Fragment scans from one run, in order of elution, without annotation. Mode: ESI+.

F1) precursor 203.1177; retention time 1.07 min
• 83.050, 71
• 84.960, 42
• 101.060, 211
• 111.046, 222
• 129.055, 215
• 147.067, 59
• 159.092, 110
• 163.943, 48
• 181.951, 43
• 203.121, 1000

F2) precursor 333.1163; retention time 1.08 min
• 140.070, 193
• 201.229, 30
• 256.983, 28
• 333.115, 1000

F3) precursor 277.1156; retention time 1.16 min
• 84.961, 52
• 88.076, 1000
• 149.025, 115
• 173.082, 36
• 192.077, 196
• 213.925, 34
• 250.054, 85
• 253.885, 73
• 254.911, 103
• 272.926, 68

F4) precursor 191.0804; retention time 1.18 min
• 105.964, 120
• 116.968, 431
• 133.066, 99
• 139.984, 540
• 149.073, 251
• 167.979, 1000
• 168.980, 108
• 173.081, 94
• 175.087, 170
• 191.081, 119

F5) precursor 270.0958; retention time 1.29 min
• 84.961, 171
• 100.077, 71
• 123.092, 1000
• 188.081, 49
• 192.914, 151
• 210.923, 74
• 238.918, 61
• 248.905, 155
• 266.914, 67
• 270.096, 963

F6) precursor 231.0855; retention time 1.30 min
• 84.961, 73
• 102.971, 12
• 171.068, 37
• 174.130, 13
• 192.914, 49
• 208.959, 77
• 210.924, 38
• 213.065, 12
• 214.062, 71
• 231.089, 1000

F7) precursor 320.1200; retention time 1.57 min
• 78.075, 177
• 129.054, 357
• 192.075, 200
• 214.062, 967
• 232.073, 1000
• 233.074, 272
• 261.136, 760
• 289.129, 228
• 303.100, 720
• 303.145, 230

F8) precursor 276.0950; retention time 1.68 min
• 87.046, 243
• 149.072, 230
• 153.056, 206
• 213.926, 1000
• 214.061, 231
• 226.896, 365
• 235.173, 224
• 253.885, 709
• 254.915, 631
• 272.925, 332

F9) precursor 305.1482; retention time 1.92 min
• 84.961, 821
• 145.076, 720
• 155.072, 746
• 208.060, 696
• 253.883, 728
• 259.078, 520
• 264.010, 1000
• 273.134, 510
• 281.881, 496
• 284.975, 562

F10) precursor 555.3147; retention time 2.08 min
• 145.074, 136
• 189.063, 60
• 289.152, 1000
• 290.155, 172

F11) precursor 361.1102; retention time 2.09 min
• 86.097, 74
• 163.030, 46
• 187.061, 22
• 245.066, 13
• 259.083, 51
• 273.064, 155
• 289.089, 114
• 291.080, 58
• 317.094, 21
• 361.109, 1000

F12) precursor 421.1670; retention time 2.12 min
• 140.069, 30
• 156.811, 9
• 173.083, 9
• 231.085, 10
• 302.886, 9
• 307.177, 9
• 363.166, 17
• 375.168, 12
• 386.417, 11
• 421.166, 1000

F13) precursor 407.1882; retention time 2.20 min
• 140.069, 16
• 155.072, 43
• 173.083, 12
• 217.109, 15
• 319.121, 45
• 320.125, 13
• 361.187, 13
• 389.186, 50
• 391.151, 14
• 407.187, 1000

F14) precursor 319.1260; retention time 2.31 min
• 87.045, 384
• 88.077, 347
• 125.061, 335
• 126.092, 735
• 171.066, 1000
• 192.079, 411
• 193.099, 434
• 199.089, 357
• 280.863, 330
• 310.918, 341

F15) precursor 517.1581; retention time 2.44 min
• 229.038, 23
• 273.064, 32
• 301.059, 1000
• 302.062, 149
• 319.070, 362
• 320.073, 57

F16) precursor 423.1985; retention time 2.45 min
• 303.094, 16
• 423.199, 1000

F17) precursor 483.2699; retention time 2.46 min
• 83.086, 208
• 121.076, 23
• 123.092, 20
• 149.071, 132
• 167.081, 1000
• 168.085, 93
• 193.097, 28
• 249.159, 123
• 250.163, 25

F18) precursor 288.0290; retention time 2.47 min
• 145.074, 797
• 173.997, 477
• 179.001, 206
• 181.062, 951
• 188.016, 159
• 189.064, 251
• 192.008, 193
• 203.003, 159
• 276.035, 137
• 288.029, 1000

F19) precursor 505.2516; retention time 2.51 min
• 89.061, 21
• 145.074, 38
• 182.190, 51
• 239.089, 1000
• 240.092, 121
• 289.152, 261
• 290.156, 39

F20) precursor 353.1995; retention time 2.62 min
• 89.060, 77
• 95.017, 66
• 99.044, 168
• 103.076, 1000
• 109.032, 68
• 135.049, 49
• 147.049, 52
• 147.103, 202
• 273.097, 96
• 274.105, 69

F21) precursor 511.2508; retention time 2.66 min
• 510.262, 22
• 511.251, 1000

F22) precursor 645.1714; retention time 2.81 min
• 119.002, 53
• 145.017, 47
• 163.028, 543
• 181.038, 153
• 191.023, 815
• 192.026, 49
• 209.033, 163
• 365.065, 1000
• 366.069, 173
• 383.076, 183

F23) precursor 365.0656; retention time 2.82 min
• 84.960, 84
• 119.002, 156
• 137.012, 76
• 145.017, 82
• 163.028, 1000
• 181.038, 294
• 191.023, 940
• 192.026, 69
• 209.033, 203
• 365.065, 317

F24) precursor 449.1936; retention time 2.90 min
• 111.044, 32
• 140.070, 88
• 155.070, 230
• 173.081, 51
• 217.107, 50
• 257.104, 55
• 363.142, 60
• 433.207, 267
• 434.208, 33
• 449.194, 1000

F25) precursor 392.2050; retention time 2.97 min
• 89.061, 31
• 149.023, 1000
• 150.027, 167
• 155.072, 42
• 167.036, 104
• 168.040, 29
• 173.083, 29
• 250.053, 26
• 319.116, 359
• 320.125, 71

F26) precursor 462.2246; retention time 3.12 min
• 108.068, 43
• 123.092, 1000
• 124.095, 77
• 149.071, 274
• 155.072, 45
• 166.097, 71
• 192.080, 39
• 271.155, 139
• 297.134, 66
• 314.161, 80

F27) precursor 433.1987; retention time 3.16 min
• 83.050, 62
• 111.044, 140
• 127.075, 45
• 129.055, 45
• 155.070, 1000
• 156.074, 103
• 173.081, 211
• 217.107, 158
• 375.199, 37
• 389.180, 81

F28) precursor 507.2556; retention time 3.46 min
• 506.254, 29
• 507.257, 1000

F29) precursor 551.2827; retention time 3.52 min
• 550.281, 39
• 551.283, 1000

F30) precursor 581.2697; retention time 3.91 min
• 111.044, 214
• 155.070, 1000
• 173.081, 257
• 193.097, 206
• 217.107, 156
• 231.113, 193
• 259.108, 835
• 303.134, 160
• 495.277, 142
• 581.268, 221

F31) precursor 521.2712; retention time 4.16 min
• 83.050, 66
• 89.060, 92
• 111.044, 144
• 155.070, 1000
• 156.073, 95
• 173.081, 292
• 217.107, 265
• 389.180, 126
• 433.206, 75
• 477.233, 87

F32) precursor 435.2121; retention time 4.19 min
• 111.044, 181
• 155.070, 1000
• 156.073, 610
• 157.075, 136
• 173.081, 221
• 174.084, 138
• 217.107, 132
• 218.110, 111
• 390.183, 92
• 435.211, 218

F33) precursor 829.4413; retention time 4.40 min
• 89.060, 316
• 111.044, 163
• 133.086, 168
• 137.060, 88
• 155.070, 1000
• 156.074, 81
• 173.081, 389
• 217.107, 277
• 261.133, 138
• 389.180, 107

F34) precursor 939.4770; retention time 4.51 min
• 111.045, 18
• 129.056, 14
• 147.103, 9
• 155.072, 81
• 173.083, 31
• 217.110, 16
• 230.044, 9
• 689.209, 10
• 867.610, 12
• 939.476, 1000

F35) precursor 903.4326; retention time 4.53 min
• 111.046, 194
• 149.071, 166
• 155.070, 1000
• 173.081, 295
• 193.097, 241
• 217.107, 378
• 259.108, 336
• 365.170, 221
• 433.207, 234
• 649.306, 122

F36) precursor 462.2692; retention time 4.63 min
• 111.042, 148
• 129.053, 85
• 155.070, 431
• 173.081, 434
• 183.101, 42
• 217.107, 365
• 345.154, 187
• 417.211, 1000
• 418.214, 49
• 462.267, 133

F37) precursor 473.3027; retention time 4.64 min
• 89.060, 353
• 103.076, 347
• 111.044, 387
• 129.055, 242
• 155.070, 1000
• 173.081, 878
• 217.107, 567
• 345.155, 226
• 417.211, 766
• 418.215, 233

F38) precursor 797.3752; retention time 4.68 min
• 111.044, 189
• 155.070, 1000
• 156.074, 111
• 173.081, 292
• 193.097, 162
• 217.107, 258
• 231.113, 128
• 259.108, 461
• 303.134, 132
• 797.369, 192

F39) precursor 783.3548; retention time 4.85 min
• 111.044, 530
• 149.071, 210
• 155.070, 1000
• 173.083, 597
• 185.081, 236
• 217.107, 601
• 259.107, 287
• 401.180, 238
• 617.281, 303
• 783.350, 221

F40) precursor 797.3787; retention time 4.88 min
• 111.044, 244
• 155.070, 1000
• 173.081, 246
• 193.097, 176
• 217.107, 244
• 231.113, 182
• 259.108, 582
• 303.134, 149
• 361.117, 139
• 797.369, 163

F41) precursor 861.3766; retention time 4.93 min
• 111.044, 224
• 149.071, 410
• 155.070, 1000
• 173.081, 310
• 193.097, 329
• 217.107, 422
• 219.076, 458
• 259.107, 376
• 365.170, 297
• 433.206, 182

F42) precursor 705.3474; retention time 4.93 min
• 84.045, 72
• 111.044, 131
• 155.070, 1000
• 156.074, 89
• 173.081, 302
• 217.107, 382
• 389.180, 65
• 605.280, 143
• 649.306, 381
• 650.309, 164

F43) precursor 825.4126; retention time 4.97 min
• 83.050, 74
• 89.060, 104
• 111.044, 168
• 155.070, 1000
• 156.073, 89
• 173.081, 352
• 217.107, 275
• 261.133, 84
• 389.180, 58
• 433.207, 65

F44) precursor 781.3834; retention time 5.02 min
• 89.061, 70
• 99.045, 76
• 111.044, 153
• 155.070, 1000
• 156.076, 87
• 173.081, 368
• 217.107, 302
• 261.133, 97
• 389.180, 81
• 433.206, 72

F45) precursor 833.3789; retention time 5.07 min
• 83.050, 88
• 111.044, 468
• 129.055, 185
• 155.070, 1000
• 156.074, 93
• 173.081, 417
• 217.107, 382
• 229.107, 136
• 433.207, 136
• 833.377, 534

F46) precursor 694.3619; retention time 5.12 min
• 83.050, 71
• 111.044, 180
• 155.070, 1000
• 156.074, 110
• 173.081, 286
• 217.107, 326
• 433.206, 87
• 649.306, 274
• 650.308, 70
• 694.362, 76

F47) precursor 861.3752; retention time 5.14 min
• 111.044, 224
• 149.071, 345
• 155.070, 1000
• 173.081, 271
• 193.097, 300
• 217.107, 338
• 219.076, 459
• 259.107, 316
• 365.170, 339
• 433.206, 153

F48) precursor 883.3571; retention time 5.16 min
• 111.044, 37
• 155.070, 241
• 173.081, 73
• 217.107, 95
• 219.076, 74
• 389.180, 34
• 433.205, 33
• 709.312, 22
• 735.293, 26
• 883.357, 1000

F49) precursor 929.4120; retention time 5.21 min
• 111.044, 172
• 155.070, 1000
• 156.073, 85
• 173.081, 304
• 217.107, 389
• 219.076, 412
• 261.133, 85
• 389.180, 72
• 433.206, 181
• 649.305, 81

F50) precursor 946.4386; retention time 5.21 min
• 111.044, 170
• 155.070, 1000
• 156.074, 83
• 173.081, 299
• 217.107, 403
• 219.076, 434
• 261.133, 97
• 433.206, 216
• 649.306, 110
• 929.411, 87

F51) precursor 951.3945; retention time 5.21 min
• 155.070, 15
• 759.360, 7
• 777.368, 6
• 907.406, 20
• 908.423, 7
• 951.394, 1000

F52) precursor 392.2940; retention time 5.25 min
• 83.086, 22
• 149.023, 353
• 150.027, 87
• 155.070, 53
• 167.034, 36
• 173.081, 22
• 293.185, 21
• 310.216, 535
• 311.219, 137
• 392.294, 1000

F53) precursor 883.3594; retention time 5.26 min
• 111.046, 24
• 155.070, 132
• 173.083, 41
• 217.111, 46
• 219.077, 40
• 389.185, 15
• 433.215, 23
• 709.329, 17
• 735.308, 17
• 883.357, 1000

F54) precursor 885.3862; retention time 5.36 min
• 111.044, 168
• 155.070, 1000
• 156.073, 79
• 173.081, 354
• 217.107, 396
• 219.076, 451
• 261.133, 100
• 325.139, 73
• 389.180, 130
• 433.206, 120

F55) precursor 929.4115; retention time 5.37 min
• 111.044, 194
• 155.070, 1000
• 156.073, 83
• 173.081, 290
• 217.107, 378
• 219.076, 451
• 261.133, 79
• 281.113, 70
• 325.139, 71
• 433.206, 176

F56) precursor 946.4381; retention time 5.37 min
• 111.044, 176
• 155.070, 1000
• 156.073, 87
• 173.081, 298
• 217.107, 401
• 219.076, 468
• 261.133, 102
• 281.113, 88
• 433.206, 217
• 649.306, 104

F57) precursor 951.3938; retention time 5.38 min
• 155.070, 7
• 473.199, 6
• 759.342, 7
• 777.352, 6
• 907.404, 19
• 908.402, 12
• 951.394, 1000

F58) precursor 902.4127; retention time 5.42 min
• 111.044, 155
• 155.070, 1000
• 173.081, 343
• 217.107, 443
• 219.076, 491
• 261.133, 109
• 325.139, 89
• 389.180, 159
• 433.206, 174
• 885.386, 119

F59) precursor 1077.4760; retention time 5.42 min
• 111.044, 204
• 149.071, 288
• 155.070, 1000
• 173.081, 273
• 193.097, 249
• 217.107, 370
• 219.076, 359
• 259.107, 338
• 365.170, 194
• 433.207, 117

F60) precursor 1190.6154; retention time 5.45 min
• 89.060, 120
• 111.044, 152
• 137.060, 63
• 155.070, 1000
• 156.073, 81
• 173.081, 339
• 217.107, 280
• 261.133, 95
• 389.180, 69
• 433.206, 73

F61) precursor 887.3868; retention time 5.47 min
• 155.072, 7
• 887.387, 1000

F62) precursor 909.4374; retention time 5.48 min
• 83.050, 67
• 111.044, 144
• 155.070, 1000
• 156.073, 90
• 173.081, 262
• 217.107, 248
• 261.133, 58
• 389.180, 63
• 433.206, 75
• 865.405, 56

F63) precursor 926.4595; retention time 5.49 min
• 83.050, 52
• 111.044, 136
• 155.070, 1000
• 156.073, 94
• 173.081, 238
• 217.107, 259
• 389.180, 52
• 433.206, 67
• 865.405, 138
• 866.408, 83

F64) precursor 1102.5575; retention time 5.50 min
• 83.050, 60
• 89.060, 90
• 111.044, 134
• 155.070, 1000
• 156.073, 81
• 173.081, 344
• 217.107, 284
• 261.133, 90
• 389.180, 83
• 433.206, 90

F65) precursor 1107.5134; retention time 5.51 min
• 111.045, 14
• 155.070, 30
• 217.109, 8
• 608.744, 5
• 1107.518, 1000

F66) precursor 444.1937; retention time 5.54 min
• 83.050, 109
• 111.044, 159
• 155.070, 1000
• 156.074, 86
• 235.102, 200
• 257.087, 278
• 345.139, 181
• 422.178, 249
• 422.679, 149
• 444.192, 524

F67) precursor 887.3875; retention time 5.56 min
• 155.072, 6
• 887.388, 1000

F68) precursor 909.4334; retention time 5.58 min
• 83.050, 65
• 111.046, 171
• 155.070, 1000
• 156.074, 87
• 173.081, 260
• 217.107, 233
• 261.133, 63
• 389.179, 62
• 433.207, 103
• 865.405, 71

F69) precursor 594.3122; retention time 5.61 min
• 101.060, 564
• 111.044, 171
• 155.070, 1000
• 156.074, 104
• 173.081, 154
• 208.102, 60
• 217.107, 190
• 219.076, 58
• 533.259, 267
• 534.262, 108

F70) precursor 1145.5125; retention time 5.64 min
• 83.050, 66
• 111.044, 164
• 155.070, 1000
• 156.073, 77
• 173.081, 274
• 217.107, 319
• 219.076, 343
• 261.133, 68
• 389.180, 65
• 433.206, 120

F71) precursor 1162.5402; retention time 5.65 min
• 111.044, 159
• 155.070, 1000
• 156.074, 81
• 173.081, 266
• 217.107, 337
• 219.076, 367
• 261.133, 75
• 389.180, 65
• 433.207, 159
• 649.306, 85

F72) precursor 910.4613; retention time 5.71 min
• 83.050, 75
• 111.044, 160
• 155.070, 1000
• 173.081, 269
• 217.107, 270
• 261.133, 87
• 389.181, 71
• 433.205, 75
• 865.406, 206
• 866.409, 69

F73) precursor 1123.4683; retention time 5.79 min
• 111.046, 19
• 129.056, 11
• 155.070, 76
• 173.083, 20
• 187.841, 11
• 217.109, 11
• 439.984, 11
• 606.029, 10
• 626.767, 10
• 1123.467, 1000

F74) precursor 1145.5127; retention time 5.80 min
• 83.050, 64
• 111.044, 171
• 155.070, 1000
• 156.073, 81
• 173.081, 260
• 217.107, 317
• 219.076, 375
• 261.133, 67
• 325.139, 62
• 433.206, 124

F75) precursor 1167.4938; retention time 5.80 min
• 155.070, 30
• 156.075, 9
• 217.110, 8
• 219.079, 10
• 473.209, 9
• 593.245, 9
• 975.458, 10
• 1123.523, 15
• 1124.528, 14
• 1167.493, 1000

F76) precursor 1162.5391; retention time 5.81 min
• 111.044, 153
• 155.070, 1000
• 156.073, 83
• 173.081, 266
• 217.107, 345
• 219.076, 388
• 261.133, 78
• 389.180, 65
• 433.206, 149
• 649.305, 80

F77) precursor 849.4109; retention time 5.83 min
• 83.050, 76
• 111.044, 248
• 129.055, 82
• 155.070, 1000
• 156.073, 83
• 173.081, 456
• 217.107, 297
• 389.180, 127
• 433.206, 65
• 849.410, 102

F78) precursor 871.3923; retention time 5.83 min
• 155.070, 12
• 871.392, 1000

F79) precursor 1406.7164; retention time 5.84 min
• 83.050, 71
• 89.060, 90
• 111.044, 151
• 155.070, 1000
• 156.073, 68
• 173.081, 311
• 217.107, 248
• 261.133, 78
• 389.180, 66
• 433.207, 65

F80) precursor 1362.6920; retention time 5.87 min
• 83.050, 65
• 89.060, 82
• 111.044, 156
• 155.070, 1000
• 156.073, 66
• 173.081, 307
• 217.107, 261
• 261.133, 84
• 389.180, 64
• 433.207, 72

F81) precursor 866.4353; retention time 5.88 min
• 83.050, 63
• 111.044, 194
• 129.055, 80
• 155.070, 1000
• 156.073, 109
• 173.081, 376
• 217.107, 282
• 389.180, 88
• 849.410, 139
• 850.414, 79

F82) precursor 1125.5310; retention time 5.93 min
• 83.050, 73
• 111.044, 150
• 129.055, 50
• 155.070, 1000
• 156.073, 78
• 173.081, 241
• 217.107, 224
• 261.133, 50
• 389.180, 51
• 433.206, 59

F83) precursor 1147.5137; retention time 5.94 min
• 83.050, 22
• 111.044, 43
• 155.070, 220
• 156.076, 46
• 173.083, 61
• 217.107, 59
• 219.079, 39
• 257.090, 12
• 261.135, 12
• 1147.514, 1000

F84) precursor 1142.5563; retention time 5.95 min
• 83.050, 56
• 111.044, 156
• 129.055, 49
• 155.070, 1000
• 156.073, 81
• 173.081, 261
• 217.107, 249
• 261.133, 55
• 389.180, 56
• 433.207, 76

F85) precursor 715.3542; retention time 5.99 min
• 83.050, 93
• 89.061, 107
• 103.076, 197
• 111.044, 242
• 155.070, 1000
• 156.076, 101
• 173.081, 290
• 208.105, 89
• 217.107, 211
• 715.354, 950

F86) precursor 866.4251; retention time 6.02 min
• 83.050, 73
• 103.076, 80
• 111.044, 190
• 155.070, 1000
• 156.074, 121
• 173.081, 340
• 217.107, 287
• 389.180, 84
• 433.206, 78
• 849.411, 77

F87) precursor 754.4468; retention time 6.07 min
• 89.060, 422
• 103.076, 826
• 133.086, 348
• 147.101, 340
• 155.070, 1000
• 173.081, 315
• 217.107, 269
• 219.076, 304
• 385.243, 304
• 397.212, 851

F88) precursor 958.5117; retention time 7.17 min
• 89.060, 106
• 103.076, 751
• 147.102, 177
• 155.070, 138
• 283.030, 277
• 285.009, 278
• 286.010, 69
• 297.046, 1000
• 298.047, 255
• 299.043, 77

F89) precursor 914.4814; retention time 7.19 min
• 89.060, 88
• 103.076, 815
• 147.102, 174
• 155.070, 123
• 283.030, 213
• 285.009, 226
• 297.046, 1000
• 298.046, 299
• 299.043, 80
• 301.040, 59

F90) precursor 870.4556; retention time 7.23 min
• 89.060, 74
• 103.076, 838
• 147.101, 158
• 155.070, 93
• 283.030, 179
• 285.009, 190
• 297.046, 1000
• 298.046, 271
• 299.043, 81
• 301.041, 51

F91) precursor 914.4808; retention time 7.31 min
• 89.060, 76
• 103.076, 909
• 147.101, 168
• 155.070, 91
• 283.030, 209
• 285.009, 205
• 297.046, 1000
• 298.046, 269
• 299.043, 78
• 301.040, 70

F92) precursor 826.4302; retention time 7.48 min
• 89.060, 145
• 103.076, 998
• 133.086, 83
• 147.102, 223
• 155.070, 81
• 283.030, 170
• 285.009, 166
• 297.046, 1000
• 298.046, 269
• 299.043, 107

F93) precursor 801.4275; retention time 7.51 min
• 95.017, 7
• 103.076, 84
• 104.079, 6
• 133.086, 10
• 147.047, 6
• 147.101, 17
• 155.070, 12
• 173.081, 5
• 217.111, 5
• 801.427, 1000

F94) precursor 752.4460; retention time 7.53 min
• 89.060, 121
• 103.076, 1000
• 133.086, 66
• 147.047, 103
• 147.101, 303
• 207.086, 55
• 221.084, 65
• 239.095, 335
• 240.095, 73
• 752.446, 101

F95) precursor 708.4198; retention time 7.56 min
• 89.060, 101
• 103.076, 1000
• 104.079, 54
• 133.086, 54
• 147.047, 112
• 147.101, 269
• 221.084, 64
• 239.095, 300
• 240.096, 73
• 708.420, 96

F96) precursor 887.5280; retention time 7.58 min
• 103.076, 206
• 147.101, 56
• 155.070, 51
• 595.382, 75
• 743.444, 479
• 744.448, 248
• 769.425, 36
• 787.434, 115
• 788.438, 61
• 887.527, 1000

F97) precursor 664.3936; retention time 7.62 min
• 89.060, 75
• 103.076, 1000
• 104.079, 58
• 147.047, 116
• 147.101, 255
• 207.087, 63
• 239.095, 261
• 240.095, 62
• 251.113, 54
• 664.394, 96

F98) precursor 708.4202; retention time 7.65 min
• 89.060, 106
• 103.076, 1000
• 133.086, 58
• 147.047, 105
• 147.101, 275
• 239.095, 250
• 240.095, 57
• 299.061, 77
• 300.062, 63
• 708.422, 85

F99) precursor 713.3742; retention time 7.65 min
• 89.060, 52
• 95.016, 28
• 103.076, 317
• 133.086, 28
• 147.047, 31
• 147.101, 67
• 155.070, 21
• 225.043, 18
• 359.028, 17
• 713.374, 1000

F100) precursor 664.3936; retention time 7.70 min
• 89.060, 91
• 103.076, 1000
• 104.079, 55
• 133.086, 53
• 147.047, 122
• 147.101, 288
• 207.086, 69
• 239.095, 237
• 251.113, 65
• 664.394, 103

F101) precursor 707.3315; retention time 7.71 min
• 89.060, 137
• 103.076, 581
• 133.086, 77
• 147.101, 161
• 239.095, 186
• 281.050, 65
• 283.029, 63
• 299.061, 1000
• 300.062, 289
• 301.059, 98

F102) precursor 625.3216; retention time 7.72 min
• 89.060, 16
• 91.058, 8
• 95.016, 8
• 103.076, 92
• 133.086, 10
• 147.047, 13
• 147.101, 21
• 225.042, 7
• 359.028, 9
• 625.322, 1000

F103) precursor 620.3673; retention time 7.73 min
• 89.060, 62
• 103.076, 1000
• 104.079, 50
• 147.047, 99
• 147.101, 293
• 181.071, 49
• 207.086, 98
• 239.095, 231
• 251.113, 89
• 620.367, 91

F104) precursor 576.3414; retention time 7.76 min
• 89.060, 45
• 103.076, 1000
• 104.079, 54
• 147.101, 270
• 181.071, 72
• 207.087, 141
• 239.095, 184
• 240.095, 42
• 251.112, 97
• 576.341, 52

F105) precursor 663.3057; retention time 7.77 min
• 89.060, 124
• 103.076, 578
• 133.086, 77
• 147.101, 146
• 239.095, 250
• 281.050, 61
• 283.029, 62
• 299.061, 1000
• 300.062, 296
• 301.059, 114

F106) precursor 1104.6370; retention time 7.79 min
• 89.060, 44
• 103.076, 1000
• 104.079, 46
• 147.047, 69
• 147.101, 278
• 159.102, 37
• 181.071, 65
• 207.086, 82
• 225.043, 105
• 251.113, 56

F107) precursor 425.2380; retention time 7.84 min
• 103.076, 1000
• 104.080, 61
• 147.049, 35
• 147.103, 154
• 163.063, 63
• 167.058, 73
• 169.034, 34
• 181.071, 217
• 207.090, 143
• 225.046, 47

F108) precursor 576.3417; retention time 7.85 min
• 89.060, 152
• 103.076, 1000
• 133.086, 91
• 147.101, 269
• 207.087, 129
• 239.095, 180
• 251.113, 83
• 299.061, 114
• 300.062, 83
• 309.278, 138

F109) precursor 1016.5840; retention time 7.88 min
• 103.076, 1000
• 104.079, 46
• 115.076, 30
• 147.047, 61
• 147.101, 292
• 181.071, 64
• 191.073, 30
• 207.087, 106
• 225.043, 77
• 251.113, 74

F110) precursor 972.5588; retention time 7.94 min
• 103.076, 1000
• 104.079, 45
• 115.076, 25
• 147.047, 47
• 147.101, 276
• 181.071, 78
• 207.087, 107
• 225.043, 81
• 251.113, 73
• 263.113, 26

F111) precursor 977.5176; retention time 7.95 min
• 89.060, 31
• 95.017, 15
• 103.076, 277
• 104.079, 18
• 133.086, 18
• 147.047, 19
• 147.101, 65
• 155.070, 19
• 212.048, 18
• 977.513, 1000

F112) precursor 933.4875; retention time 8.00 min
• 89.060, 37
• 95.017, 21
• 103.076, 300
• 104.079, 19
• 133.086, 27
• 147.047, 23
• 147.101, 77
• 155.070, 23
• 212.051, 22
• 933.486, 1000

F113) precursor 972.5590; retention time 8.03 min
• 89.060, 43
• 91.058, 49
• 103.076, 1000
• 104.079, 52
• 147.047, 50
• 147.101, 251
• 207.087, 47
• 225.043, 125
• 251.112, 39
• 311.098, 79

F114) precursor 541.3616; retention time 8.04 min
• 89.061, 33
• 91.058, 25
• 95.016, 17
• 103.076, 245
• 104.079, 15
• 133.088, 18
• 147.049, 22
• 147.103, 40
• 225.043, 14
• 541.361, 1000

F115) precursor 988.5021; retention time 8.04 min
• 89.060, 61
• 91.058, 133
• 103.076, 1000
• 107.053, 120
• 147.101, 204
• 285.010, 74
• 359.028, 127
• 371.064, 556
• 372.065, 210
• 383.065, 62

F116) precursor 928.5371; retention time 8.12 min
• 89.060, 54
• 91.058, 59
• 103.076, 1000
• 104.080, 47
• 147.047, 49
• 147.102, 213
• 207.087, 40
• 225.043, 134
• 227.022, 43
• 311.098, 107

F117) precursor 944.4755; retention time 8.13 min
• 89.061, 77
• 91.058, 120
• 103.076, 1000
• 107.053, 95
• 147.047, 59
• 147.101, 216
• 285.010, 67
• 359.028, 94
• 371.064, 478
• 372.065, 174

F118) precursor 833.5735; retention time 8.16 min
• 87.044, 50
• 89.060, 123
• 91.058, 43
• 95.016, 61
• 103.076, 1000
• 104.079, 64
• 133.086, 83
• 147.047, 81
• 147.102, 245
• 155.070, 63

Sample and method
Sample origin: Homo sapiens
Mass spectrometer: Q Exactive
Preparation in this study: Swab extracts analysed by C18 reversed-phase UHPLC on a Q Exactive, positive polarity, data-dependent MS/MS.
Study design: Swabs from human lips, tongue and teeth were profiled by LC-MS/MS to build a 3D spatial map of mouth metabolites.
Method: C18 RP-UHPLC, Q Exactive, positive mode
Material: mouth swab
Project: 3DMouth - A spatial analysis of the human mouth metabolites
